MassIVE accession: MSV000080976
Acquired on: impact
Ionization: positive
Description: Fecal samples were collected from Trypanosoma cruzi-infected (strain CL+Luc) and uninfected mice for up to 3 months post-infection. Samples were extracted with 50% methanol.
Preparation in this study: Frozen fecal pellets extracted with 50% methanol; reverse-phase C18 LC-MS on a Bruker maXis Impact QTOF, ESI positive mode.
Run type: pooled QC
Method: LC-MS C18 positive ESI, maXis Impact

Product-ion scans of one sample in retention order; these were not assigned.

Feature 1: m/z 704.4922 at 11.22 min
>25%: m/z 702.977,702.736,702.480,226.957,87.052
<25%: m/z 117.096,409.268,525.356,438.287,467.307,175.140,692.475,389.257,467.810,496.334,157.107,233.177,99.087

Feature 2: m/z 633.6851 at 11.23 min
>25%: m/z 633.684,226.955,158.969
<25%: m/z 631.403,632.089,90.985,460.302,431.297,496.331,585.400,554.874,563.378,402.253,491.319,409.263,518.845,489.813,87.050

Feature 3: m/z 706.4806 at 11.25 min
>25%: m/z 706.481,703.227,703.478,702.983,703.729
<25%: m/z 226.956,87.051,692.222,117.098,704.479,692.477,175.140,704.978,703.981,447.296,612.413,389.258,569.379

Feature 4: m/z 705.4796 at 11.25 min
>25%: m/z 705.470,703.227,703.478,702.979,703.731,702.732,702.476,87.052
<25%: m/z 226.956,175.139,117.098,692.478,554.373,692.220,525.347,438.286,115.081,157.128

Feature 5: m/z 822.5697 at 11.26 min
>25%: m/z 822.572
<25%: m/z 467.311,496.334,554.374,438.291,447.298,525.352,496.833,795.545,409.270,117.097,99.087,175.139,505.334,467.815,583.396,621.423,380.251

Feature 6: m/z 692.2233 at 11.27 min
>25%: m/z 692.218
<25%: m/z 554.374,438.289,409.269,226.957,117.098,380.250,525.350,496.333,689.457,583.397,389.254,548.358,690.458,186.130,467.314,679.457,447.292

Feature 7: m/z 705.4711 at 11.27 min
>25%: m/z 705.465,703.229,703.478,702.980,226.957,87.052,117.098,702.477
<25%: m/z 702.731,703.729,175.139,186.130,409.275,496.331,447.292,203.134,389.254,438.290

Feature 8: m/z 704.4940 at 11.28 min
>25%: m/z 702.979,702.735,226.957,87.052,702.482,583.394,117.098,186.129,704.486,525.352
<25%: m/z 380.251,496.330,438.292,233.178,554.381,467.816,467.320,175.137

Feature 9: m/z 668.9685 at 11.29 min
>25%: m/z 666.208,666.457,665.959,666.705,666.959
<25%: m/z 667.107,666.782,525.354,226.956,667.451,467.311,438.288,409.270,475.306,467.812,496.334,117.098,562.369

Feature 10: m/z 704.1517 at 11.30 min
>25%: m/z 226.956,87.053,117.097,409.270,702.483,175.138,438.291,467.309,157.126,554.370,186.127,158.970,525.351,417.252,447.298,313.202,690.129,690.465

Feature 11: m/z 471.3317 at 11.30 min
>25%: m/z 471.331
<25%: m/z 469.388

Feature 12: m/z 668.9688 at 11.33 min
>25%: m/z 666.209,666.458,665.957,666.712
<25%: m/z 666.957,226.955,666.775,667.108,583.398,554.374,467.815,117.098,496.334,667.448,158.972,438.294,667.213,554.873

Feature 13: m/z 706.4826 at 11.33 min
>25%: m/z 706.483,703.234,703.481
<25%: m/z 702.979,87.052,117.097,175.140,226.957,702.730,703.733,467.313,233.180,704.474,692.224,203.134,409.272,583.397,380.253

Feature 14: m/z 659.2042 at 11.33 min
>25%: m/z 659.202
<25%: m/z 496.329,438.291,447.292,467.813,655.951,389.253,467.307,655.694,612.419,409.266,563.379,380.251,117.098,554.375,175.140,641.439,226.958

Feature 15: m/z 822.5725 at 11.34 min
>25%: m/z 822.573
<25%: m/z 496.333,525.354,438.292,583.393,467.314,409.270,737.502,554.375,380.249,612.411,447.294,795.535,554.875,438.792,175.138,679.459,117.099

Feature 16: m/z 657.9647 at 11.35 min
>25%: m/z 655.441,655.949,226.957,409.271,117.098,656.201,554.376,380.252,467.814,655.692,496.335,525.357,511.340,583.398,467.313,496.834,395.256,569.884

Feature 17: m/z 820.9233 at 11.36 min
>25%: m/z 496.334,409.272,737.502,175.140,554.377,467.314,117.097,621.419,438.294,525.858,389.255,525.353,583.390,612.419,447.293,380.250,563.379,795.547

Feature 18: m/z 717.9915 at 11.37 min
>25%: m/z 717.991
<25%: m/z 714.236,714.491,117.098,496.331,554.379,714.745,467.315,175.138,438.290,496.832,483.308,447.292,512.331,702.735,186.131,431.265,489.318

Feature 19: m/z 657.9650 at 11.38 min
>25%: m/z 226.955,655.703,655.946,554.374,438.292,525.349,655.444,496.331,380.251,656.445,540.356,583.399,563.379,424.276,409.269,115.081,505.341,438.793

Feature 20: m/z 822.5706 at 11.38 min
>25%: m/z 822.573
<25%: m/z 467.311,525.354,496.331,438.292,554.375,380.248,583.395,737.505,409.272,438.794,175.138,505.338,795.545,117.098,612.414,525.855,612.917

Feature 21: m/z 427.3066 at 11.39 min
>25%: m/z 427.306,90.983,158.971
<25%: m/z 226.957

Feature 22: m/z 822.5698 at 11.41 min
>25%: m/z 822.570
<25%: m/z 467.309,409.267,438.291,525.353,496.332,438.794,554.376,795.538,679.459,525.855,583.394,447.294,380.250,186.128,117.096,467.810,496.830

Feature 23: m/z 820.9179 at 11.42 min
>25%: m/z 438.290,467.312,447.297,525.351,554.375,679.459,496.330,583.396,505.334,117.098,795.538,563.375,409.774,621.416,409.269,438.793,175.138,389.252

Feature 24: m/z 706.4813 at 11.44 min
>25%: m/z 706.479,702.988
<25%: m/z 703.236,703.484,226.955,703.727,175.141,117.097,702.731,525.352,438.289,704.472,87.051,554.374,233.180,612.411,704.980,583.394

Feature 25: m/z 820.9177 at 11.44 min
>25%: m/z 409.270,467.310,438.289,583.396,175.138,447.298,496.336,186.130,117.097,505.339,612.415,525.354,554.376,496.835,737.506,389.254,115.083,380.247

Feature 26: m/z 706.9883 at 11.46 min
>25%: m/z 706.983,705.470
<25%: m/z 117.098,704.476,438.291,409.269,703.482,157.128,703.233,525.355,496.331,525.852,583.398,87.052,447.294,703.743,467.314,489.315

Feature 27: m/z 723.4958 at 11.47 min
>25%: m/z 706.981,87.052,706.737,117.096,706.485,709.482,467.310,554.369,721.246,563.369,612.417,115.081,525.357,203.133,707.230,720.465,679.459,200.125

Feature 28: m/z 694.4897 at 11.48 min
>25%: m/z 692.223,692.475,691.972,692.733,691.467
<25%: m/z 692.974,691.726,380.249,554.877,226.955,438.293,681.460,554.379,525.846,117.098,681.217,679.462,496.332

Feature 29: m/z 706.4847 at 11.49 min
>25%: m/z 706.482,702.987
<25%: m/z 703.479,703.233,117.098,226.955,496.332,525.355,409.274,389.254,703.722,175.137,583.400,704.977,99.089,704.472,380.246,496.837

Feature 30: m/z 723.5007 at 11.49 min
>25%: m/z 87.052,706.983,706.729,175.138,707.227,203.133,706.480,233.177,721.494,117.098,409.265
<25%: m/z 496.335,721.249,226.955,157.126,679.457,554.375,505.338
